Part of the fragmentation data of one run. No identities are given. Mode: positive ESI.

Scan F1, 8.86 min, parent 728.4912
87.0495 17
99.0851 23
108.0905 37
115.0791 26
117.0949 47
137.1104 18
157.1266 28
166.1324 13
175.1366 37
186.1276 15
215.1502 10
233.1783 34
313.1999 17
331.1751 10
371.2453 9
389.2160 19
389.2513 28
429.2861 11
447.2664 19
447.2937 28
505.3337 24
506.3384 10
563.3688 14
621.4236 21
679.4426 16
699.4830 20
699.9816 14
728.4816 999

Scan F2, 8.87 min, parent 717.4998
81.0374 184
87.0494 250
99.0845 182
108.0896 242
115.0803 322
117.0584 595
117.0953 999
157.1290 295
175.1007 346
175.1366 583
233.1439 178
233.1750 332
313.2044 208
331.1762 168
331.2137 200
389.2177 433
389.2520 293
447.2601 814
448.2596 187
505.3021 509
563.3401 663
621.3859 438
622.3873 224
664.0864 163
664.4295 192
679.4263 413
680.4308 241
714.4819 274

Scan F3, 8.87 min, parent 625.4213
87.0483 79
117.0953 113
133.0895 44
157.1248 47
175.1388 57
177.1179 54
233.1787 32
313.2027 38
331.2126 33
389.2541 76
393.9755 39
404.2419 29
437.2424 27
447.2953 87
455.9881 32
477.9903 31
505.3371 51
506.3461 35
539.3051 43
540.0058 106
541.0109 28
558.0245 41
563.3762 40
607.3729 28
621.9114 29
622.0302 999
623.0328 288
623.4142 31

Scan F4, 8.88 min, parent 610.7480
87.0492 327
115.0785 230
117.0963 999
133.0900 400
157.1274 247
175.1374 708
177.1125 213
313.1982 300
382.2299 279
389.2498 710
415.2618 208
437.2372 386
440.2711 215
445.2786 232
447.2953 720
469.2878 313
495.2822 313
505.2964 286
505.3353 493
506.3426 237
553.3254 393
563.3718 265
564.3801 201
567.3474 275
608.3860 270

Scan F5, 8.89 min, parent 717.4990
87.0488 505
89.0655 179
99.0852 641
108.0921 274
115.0806 430
117.0588 816
117.0949 999
118.0977 181
133.0901 230
157.1268 571
175.0987 231
175.1360 565
233.1776 314
331.2123 204
371.2054 255
389.2183 772
389.2563 268
447.2573 780
448.2625 261
505.3092 582
563.3365 798
564.3536 196
621.3848 486
622.3860 284
659.4437 175
664.4426 187
679.4229 531
680.4327 310

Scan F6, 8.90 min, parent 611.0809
99.0864 419
103.0430 299
115.0807 710
117.0968 534
133.0892 667
144.0794 266
157.1131 270
175.1386 430
255.1608 247
313.1998 239
331.2094 324
382.2318 254
389.2544 619
393.2150 214
411.2414 376
437.2357 245
445.2781 206
447.2944 644
451.2609 214
469.2968 449
505.3378 436
553.3318 202
563.3762 449
567.3349 220
609.0280 314
609.3480 999

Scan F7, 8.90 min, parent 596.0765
87.0499 340
89.0634 300
99.0841 385
115.0796 556
117.0965 805
133.0903 624
142.9412 450
157.1258 342
175.1381 912
177.1163 392
233.1789 277
313.2014 516
331.2125 481
349.1815 654
371.2454 525
389.2523 999
393.2101 556
447.2866 704
505.3329 650
509.2949 352
563.3720 664
564.3850 312
567.3342 420
568.3492 392
592.3848 282
593.3734 516

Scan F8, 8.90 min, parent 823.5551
87.0495 17
99.0851 17
103.0430 18
108.0897 7
115.0807 9
117.0951 38
157.1082 18
157.1264 19
175.1367 46
186.1256 13
215.1470 8
233.1803 23
389.2552 13
405.2155 10
447.2952 13
463.2533 7
505.3410 13
521.2947 12
563.3799 8
579.3351 10
637.3881 9
695.4218 14
753.4615 18
766.8392 12
767.1645 11
767.5044 9
811.5101 16
823.5430 999

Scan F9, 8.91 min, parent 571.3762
87.0490 98
89.0643 60
99.0844 73
108.0920 60
117.0964 166
133.0891 45
157.1071 56
157.1245 70
175.1362 47
233.1814 86
389.2550 111
433.3433 72
447.2944 120
449.2392 55
505.3302 78
568.0569 50
571.3694 999

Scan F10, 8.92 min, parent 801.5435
81.0362 172
87.0495 374
99.0848 353
101.1009 165
103.0439 231
108.0906 437
115.0797 417
117.0957 999
157.1091 215
157.1269 527
175.1371 748
186.1284 292
205.1112 132
233.1788 370
389.2456 275
419.2295 199
447.2941 395
477.2729 182
505.3345 289
535.3082 175
563.3811 232
621.4076 182
651.3946 187
679.4603 133
709.4302 279
742.4788 134
745.1884 130
767.4835 187

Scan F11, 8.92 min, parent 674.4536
87.0482 94
89.0645 78
99.0855 142
115.0792 115
117.0962 279
133.0888 187
144.0813 91
157.1239 153
175.1380 187
177.1191 107
233.1801 63
331.2104 63
349.1818 72
389.2508 124
426.2394 70
447.2945 160
505.3296 111
614.7473 84
615.0754 101
670.4570 119
670.9615 999
671.2009 109
671.4591 591
671.7519 95
671.9639 209
672.0833 81
672.3977 156
672.9332 66

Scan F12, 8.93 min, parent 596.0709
87.0480 287
108.0906 270
115.0788 277
117.0956 999
133.0887 322
157.1054 233
157.1262 273
175.1350 529
177.1157 264
233.1823 318
313.2000 283
331.2093 325
349.1852 260
371.2432 322
389.2563 350
393.2098 218
419.2274 216
425.2534 218
429.2843 325
447.2925 678
448.3074 216
451.2537 225
461.2755 218
505.3390 560
509.2914 337
563.3801 370
567.3327 270
593.3726 235

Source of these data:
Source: Mus musculus
Instrument: impact
Health: healthy
Time: day 64 post-infection
Infection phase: post
Method: LC-MS C18 positive ESI, maXis Impact
Treatment: uninfected control
Material: feces
Latitude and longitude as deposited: 32.84 N, 117.26 W
Extract: 50% methanol
Keywords: Chagas, fecal, Trypanosoma cruzi
Repository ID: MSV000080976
